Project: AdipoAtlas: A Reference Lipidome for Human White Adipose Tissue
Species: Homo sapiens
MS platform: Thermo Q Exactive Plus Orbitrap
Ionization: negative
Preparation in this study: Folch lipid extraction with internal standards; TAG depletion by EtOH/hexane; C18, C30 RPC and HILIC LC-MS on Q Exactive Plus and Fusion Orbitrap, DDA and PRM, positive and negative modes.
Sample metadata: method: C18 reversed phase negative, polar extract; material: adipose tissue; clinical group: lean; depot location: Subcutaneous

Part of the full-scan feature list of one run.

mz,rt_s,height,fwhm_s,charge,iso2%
240.795,33,7.0e4,4,-,-
396.837,33,6.7e4,10,-,-
210.884,33,5.7e4,7,-,-
654.695,33,5.4e4,5,-,-
546.687,33,4.7e4,5,-,-
752.663,33,4.4e4,6,-,-
626.702,33,4.3e4,4,-,-
766.640,33,4.0e4,4,-,-
840.565,33,3.9e4,3,-,-
252.829,33,1.6e5,8,-,-
226.054,33,1.5e5,18,-,-
538.746,33,9.6e4,7,-,-
112.004,33,8.1e4,21,-,-
684.676,33,6.0e4,6,-,-
343.820,33,5.2e4,9,-,-
139.003,33,5.1e4,15,-,-
836.623,33,4.7e4,4,-,-
125.024,33,4.2e4,25,-,-
986.495,33,4.1e4,4,-,-
400.756,33,4.0e4,7,-,-
612.677,33,3.9e4,6,-,-
542.694,33,3.6e4,4,-,-
134.866,34,7.6e5,17,-,-
476.775,34,6.6e5,8,1,-
298.834,34,4.7e5,9,-,-
123.009,34,2.6e5,14,-,-
300.832,34,1.7e5,8,-,-
101.024,34,1.6e5,19,-,-
221.024,34,9.5e4,20,-,-
163.003,34,7.0e4,8,-,-
690.693,34,8.5e4,7,-,-
153.900,34,7.7e4,23,-,-
616.768,34,4.4e4,7,1,-
402.850,34,3.9e4,10,-,-
480.771,34,3.7e4,6,-,-
474.780,35,1.2e5,8,-,-
376.851,35,1.0e5,11,-,-
152.978,35,1.0e5,21,-,-
606.733,35,6.7e4,10,-,-
141.055,35,5.3e4,22,-,-
450.838,35,5.2e4,7,-,-
464.820,35,4.7e4,8,-,-
522.768,35,4.2e4,5,-,-
464.775,35,3.6e4,6,-,-
466.816,35,3.1e5,10,-,-
404.846,35,2.7e5,12,-,-
618.763,35,1.9e5,9,-,-
134.988,35,1.6e5,18,-,-
318.891,35,4.7e4,20,-,-
297.827,36,1.7e5,10,-,-
198.803,36,1.0e5,5,-,-
199.887,36,6.8e4,20,-,-
466.746,36,6.7e4,9,-,-
114.019,36,3.9e4,19,-,-
560.758,36,3.5e4,10,-,-
472.833,37,4.5e5,16,-,-
316.801,37,2.5e5,13,1,63
534.803,37,2.5e5,11,-,-
304.908,37,2.0e5,20,-,-
197.889,37,1.7e5,20,-,-
602.791,37,9.7e4,15,-,-
544.763,37,8.3e4,8,-,-
478.775,37,7.8e4,11,-,-
521.773,37,7.7e4,17,-,-
470.838,37,6.7e4,14,-,-
127.003,37,6.5e4,19,-,-
406.846,37,5.8e4,17,-,-
488.807,37,5.6e4,15,-,-
619.766,37,4.4e4,8,-,-
288.806,37,3.9e4,9,-,-
532.808,37,3.6e4,11,-,-
113.061,37,3.5e4,17,-,-
172.007,37,1.5e5,33,-,-
342.815,37,8.0e4,10,-,-
278.902,37,7.9e4,22,-,-
141.019,37,4.5e4,8,-,-
620.764,37,4.4e4,10,-,-
686.751,38,4.2e4,10,-,-
394.817,38,3.8e4,13,-,-
320.886,38,6.4e5,20,1,-
234.761,38,4.6e5,20,-,-
236.759,38,1.5e5,20,-,-
540.821,38,1.3e5,16,-,-
473.836,38,4.9e4,13,-,-
420.841,38,4.2e4,18,-,-
608.734,38,3.8e4,9,-,-
670.778,38,3.8e4,16,-,-
134.914,38,3.7e4,24,-,-
366.843,38,3.4e4,10,-,-
230.766,39,5.1e5,20,-,-
150.983,39,2.9e5,22,-,-
346.890,39,5.6e4,17,-,-
456.787,39,5.4e4,8,-,-
410.802,39,3.6e4,17,-,-
536.804,39,3.5e4,16,-,-
608.808,39,4.7e4,17,-,-
318.895,40,3.4e4,17,-,-
258.915,40,3.8e5,20,-,-
462.804,40,9.8e4,16,-,-
238.756,40,3.5e4,20,-,-
310.857,41,1.1e5,17,-,-
375.843,41,7.5e4,18,-,-
524.775,41,5.6e4,16,-,-
474.833,41,5.1e4,18,-,-
306.772,41,3.7e4,13,-,-
275.906,41,4.0e4,18,-,-
321.890,41,3.7e4,12,-,-
189.858,42,7.0e4,18,-,-
176.962,42,6.7e4,18,-,-
294.880,42,4.5e4,19,-,-
148.939,45,4.5e4,12,-,-
332.859,45,3.9e4,14,-,-
232.764,45,7.2e5,20,-,-
443.830,45,7.3e4,17,-,-
198.803,45,4.4e4,7,-,-
158.978,46,3.0e5,22,-,-
456.861,46,1.3e5,16,-,-
524.848,46,7.1e4,16,-,-
332.660,46,5.7e4,19,-,-
187.873,46,4.3e4,16,-,-
378.845,46,4.3e4,17,-,-
176.979,46,4.0e4,19,-,-
518.831,46,3.5e4,15,-,-
388.873,46,2.1e5,18,-,-
146.961,46,1.3e5,21,-,-
239.949,46,7.8e4,19,-,-
199.899,46,5.8e4,19,-,-
330.662,46,5.3e4,18,-,-
248.900,46,3.6e4,11,-,-
178.949,47,5.9e4,18,-,-
160.976,48,4.1e4,18,-,-
217.865,48,2.0e5,16,-,-
164.927,48,8.8e4,13,-,-
322.886,48,5.0e4,16,-,-
222.984,48,4.4e4,22,-,-
225.897,49,3.8e5,19,1,34
197.902,49,1.7e5,19,-,-
187.861,49,1.0e5,18,-,-
226.966,49,7.1e4,11,-,-
288.936,49,4.9e4,13,-,-
198.803,49,3.7e4,5,-,-
125.873,49,1.5e5,16,-,-
123.902,49,1.1e5,21,-,-
159.979,50,4.2e4,17,-,-
304.914,50,1.1e5,13,-,-
191.946,50,4.9e4,13,-,-
125.899,50,4.3e4,21,-,-
112.985,51,7.8e5,17,-,-
285.908,51,5.2e4,5,-,-
272.882,51,4.1e4,4,-,-
257.913,51,3.9e4,4,-,-
256.955,52,4.7e5,5,1,-
228.960,52,2.1e5,5,-,-
239.903,52,1.6e5,5,-,-
229.874,52,1.5e5,5,-,-
210.949,52,8.1e4,5,-,-
240.911,52,7.1e4,4,-,-
288.927,52,5.9e4,4,-,-
231.871,52,5.5e4,5,-,-
218.963,52,4.2e4,5,-,-
275.879,52,4.0e4,5,-,-
242.943,52,2.9e5,16,1,-
172.958,52,2.3e5,5,-,-
310.931,52,1.5e5,11,-,-
232.924,52,7.5e4,5,-,-
219.845,52,7.2e4,4,-,-
328.903,52,6.1e4,12,-,-
221.842,52,4.3e4,5,-,-
326.903,53,4.5e5,21,-,-
215.868,53,3.3e5,15,-,-
462.878,53,2.6e5,3,-,-
378.918,53,2.0e5,3,-,-
316.874,53,1.9e5,4,-,-
530.865,53,1.8e5,3,-,-
514.893,53,1.4e5,2,-,-
446.905,53,1.2e5,3,-,-
386.858,53,1.1e5,3,-,-
127.870,53,9.8e4,16,-,-
452.849,53,9.7e4,3,-,-
248.887,53,8.9e4,4,-,-
582.880,53,8.4e4,2,-,-
318.871,53,6.9e4,3,-,-
392.895,53,6.2e4,3,-,-
395.894,53,5.8e4,4,-,-
368.889,53,5.1e4,3,-,-
436.876,53,4.4e4,2,-,-
398.886,53,4.1e4,2,-,-
371.900,53,3.9e4,15,-,-
411.880,53,3.8e4,4,-,-
160.842,53,7.5e5,4,-,-
126.881,53,4.7e5,6,-,-
170.871,53,4.7e5,21,-,-
384.862,53,3.4e5,3,-,-
164.836,53,2.1e5,5,-,-
598.852,53,1.4e5,2,-,-
205.839,53,1.2e5,4,-,-
207.836,53,1.1e5,4,-,-
520.836,53,8.0e4,3,-,-
158.846,53,5.1e4,5,-,-
130.875,53,5.0e4,7,-,-
209.833,53,3.5e4,5,-,-
162.839,54,6.9e5,4,-,-
172.868,54,3.0e5,23,-,-
128.878,54,2.8e5,6,-,-
174.865,54,5.5e4,5,-,-
167.871,55,7.9e4,4,-,-
169.868,55,5.0e4,4,-,-
124.885,55,3.5e4,6,-,-
138.860,55,1.6e5,13,-,-
182.810,55,1.2e5,12,-,-
178.815,56,9.1e5,12,-,-
176.817,56,7.1e5,4,-,-
116.928,56,6.1e5,11,-,-
100.933,56,3.1e5,3,-,-
136.862,56,2.8e5,15,-,-
133.910,56,5.5e4,4,-,-
1034.721,56,3.7e4,3,-,-
136.863,56,9.1e5,18,-,-
163.897,56,8.3e4,5,-,-
910.773,56,7.7e4,6,-,-
222.872,56,5.9e4,8,-,-
909.776,56,4.9e4,4,-,-
764.769,57,7.7e4,7,-,-
777.815,57,6.2e4,8,-,-
501.855,57,6.0e4,4,-,-
913.789,57,5.1e4,3,-,-
1055.779,57,4.5e4,4,-,-
705.814,57,4.4e4,5,-,-
1112.737,57,4.2e4,7,-,-
176.817,57,6.9e5,3,-,-
286.861,57,3.2e5,4,-,-
218.874,57,1.4e5,4,-,-
267.073,57,9.7e4,11,-,-
138.875,57,8.8e4,4,-,-
224.762,57,7.8e4,10,-,-
278.829,57,7.7e4,2,-,-
165.894,57,7.4e4,8,-,-
426.829,57,6.5e4,3,-,-
811.809,57,6.0e4,10,-,-
494.817,57,5.3e4,5,-,-
900.744,57,5.0e4,6,-,-
384.949,57,4.9e4,3,-,-
157.963,57,4.8e4,6,-,-
295.125,57,4.3e4,10,-,-
228.902,58,1.0e6,4,-,-
364.877,58,9.3e5,4,-,-
432.864,58,7.6e5,4,1,72
230.899,58,6.8e5,4,-,-
116.928,58,6.4e5,4,-,-
366.874,58,6.1e5,4,-,-
119.947,58,5.3e5,4,-,-
100.933,58,4.9e5,2,-,-
469.912,58,3.5e5,4,-,-
288.858,58,2.8e5,3,-,-
146.906,58,2.6e5,4,-,-
188.935,58,2.6e5,6,-,-
323.909,58,2.5e5,4,-,-
121.944,58,1.9e5,4,-,-
558.810,58,1.8e5,4,-,-
560.807,58,1.7e5,4,-,-
300.884,58,1.6e5,4,-,-
821.838,58,1.4e5,9,1,-
628.795,58,1.4e5,6,-,-
160.915,58,1.4e5,3,-,-
424.833,58,1.3e5,4,-,-
255.922,58,1.3e5,4,-,-
220.871,58,1.3e5,4,-,-
753.851,58,1.1e5,11,1,-
976.763,58,1.1e5,6,1,56
696.782,58,1.0e5,6,-,-
436.858,58,1.0e5,3,-,-
232.897,58,9.9e4,5,-,-
368.871,58,9.5e4,3,-,-
743.822,58,9.4e4,3,-,-
748.836,58,9.3e4,6,1,-
119.907,58,9.3e4,6,-,-
110.976,58,8.5e4,5,-,-
124.991,58,8.1e4,5,-,-
290.855,58,8.0e4,4,-,-
203.018,58,7.6e4,10,-,-
136.877,58,7.0e4,5,-,-
152.883,58,6.5e4,4,-,-
461.881,58,6.2e4,4,-,-
243.062,58,5.8e4,9,-,-
1044.750,58,5.7e4,10,-,-
458.867,58,5.7e4,5,-,-
845.803,58,5.5e4,8,-,-
663.845,58,5.3e4,5,-,-
562.804,58,4.9e4,5,-,-
276.832,58,4.7e4,2,-,-
407.153,58,4.5e4,9,-,-
152.083,58,4.4e4,13,-,-
216.891,58,4.3e4,4,-,-
358.842,58,4.1e4,3,-,-
500.852,59,8.4e5,4,-,-
714.843,59,7.1e5,5,1,32
568.839,59,7.1e5,4,-,-
502.849,59,5.7e5,4,-,-
333.938,59,5.0e5,5,-,-
197.963,59,4.9e5,5,-,-
570.836,59,4.5e5,4,1,12
172.941,59,4.5e5,5,-,-
636.827,59,4.3e5,4,-,-
401.925,59,3.5e5,4,-,-
638.823,59,3.0e5,4,-,-
265.950,59,2.9e5,5,-,-
704.814,59,2.8e5,6,-,-
216.861,59,2.3e5,6,-,-
148.904,59,2.3e5,5,-,-
537.900,59,2.3e5,4,-,-
146.966,59,2.2e5,7,-,-
772.801,59,2.1e5,5,1,62
490.823,59,2.1e5,3,-,-
492.820,59,1.8e5,4,-,-
139.007,59,1.8e5,6,-,-
422.836,59,1.6e5,3,-,-
356.846,59,1.6e5,4,-,-
354.848,59,1.6e5,4,-,-
391.896,59,1.5e5,4,-,-
459.883,59,1.5e5,4,-,-
605.887,59,1.5e5,5,-,-
840.789,59,1.4e5,7,1,52
694.785,59,1.2e5,6,-,-
527.871,59,1.2e5,3,-,-
400.909,59,1.2e5,5,-,-
908.776,59,1.1e5,7,-,-
812.808,59,1.0e5,5,-,-
325.906,59,9.9e4,4,-,-
232.856,59,9.3e4,8,-,-
923.819,59,9.0e4,11,-,-
604.871,59,8.7e4,13,-,-
162.912,59,8.0e4,4,-,-
1190.752,59,8.0e4,4,-,-
504.846,59,7.8e4,4,-,-
778.814,59,7.8e4,3,-,-
258.116,59,7.3e4,5,-,-
283.021,59,7.3e4,3,-,-
352.866,59,7.1e4,3,-,-
685.863,59,6.8e4,11,-,-
890.824,59,6.7e4,6,-,-
1114.734,59,6.6e4,3,-,-
339.152,59,6.6e4,7,-,-
948.782,59,6.5e4,4,-,-
879.797,59,6.4e4,8,-,-
313.880,59,6.2e4,4,-,-
690.878,59,6.0e4,10,-,-
393.893,59,6.0e4,6,-,-
952.798,59,5.9e4,5,-,-
856.830,59,5.9e4,7,-,-
154.973,59,5.8e4,5,-,-
207.073,59,5.6e4,7,-,-
427.204,59,5.2e4,7,-,-
134.047,59,5.1e4,13,-,-
1046.747,59,4.6e4,5,-,-
1020.785,59,4.6e4,8,-,-
914.789,59,4.4e4,6,-,-
640.820,59,3.8e4,6,-,-
724.872,59,8.0e5,10,1,-
155.874,59,7.6e5,7,-,-
109.006,59,6.9e5,9,-,-
792.859,59,6.3e5,9,-,-
782.830,59,4.7e5,5,1,33
135.031,59,4.0e5,11,-,-
224.803,59,3.6e5,5,-,-
126.905,59,3.2e5,5,-,-
229.941,59,3.2e5,9,-,-
157.872,59,3.1e5,7,-,-
860.846,59,2.5e5,12,-,-
706.811,59,2.2e5,4,-,-
918.805,59,2.1e5,5,1,29
157.871,59,1.6e5,7,-,-
220.907,59,1.5e5,5,-,-
986.792,59,1.5e5,8,1,36
275.074,59,1.5e5,7,-,-
159.869,59,1.4e5,6,-,-
468.896,59,1.3e5,4,-,-
132.049,59,1.3e5,8,-,-
626.798,59,1.2e5,7,-,-
816.824,59,1.2e5,5,1,-
226.801,59,1.2e5,7,-,-
126.997,59,1.2e5,5,-,-
595.858,59,1.1e5,5,-,-
218.859,59,1.1e5,7,-,-
222.764,59,1.1e5,10,-,-
140.968,59,1.1e5,5,-,-
312.968,59,1.0e5,5,-,-
212.963,59,9.9e4,14,-,-
332.922,59,9.9e4,6,-,-
1122.766,59,9.0e4,9,-,-
196.010,59,9.0e4,8,-,-
953.797,59,7.6e4,3,-,-
957.812,59,6.7e4,9,-,-
673.874,59,6.7e4,4,-,-
884.811,59,6.4e4,9,1,-
672.858,59,6.1e4,13,-,-
213.964,59,6.0e4,10,-,-
383.178,59,5.8e4,9,-,-
131.035,59,5.8e4,21,-,-
186.931,59,5.7e4,9,-,-
271.006,59,5.6e4,8,-,-
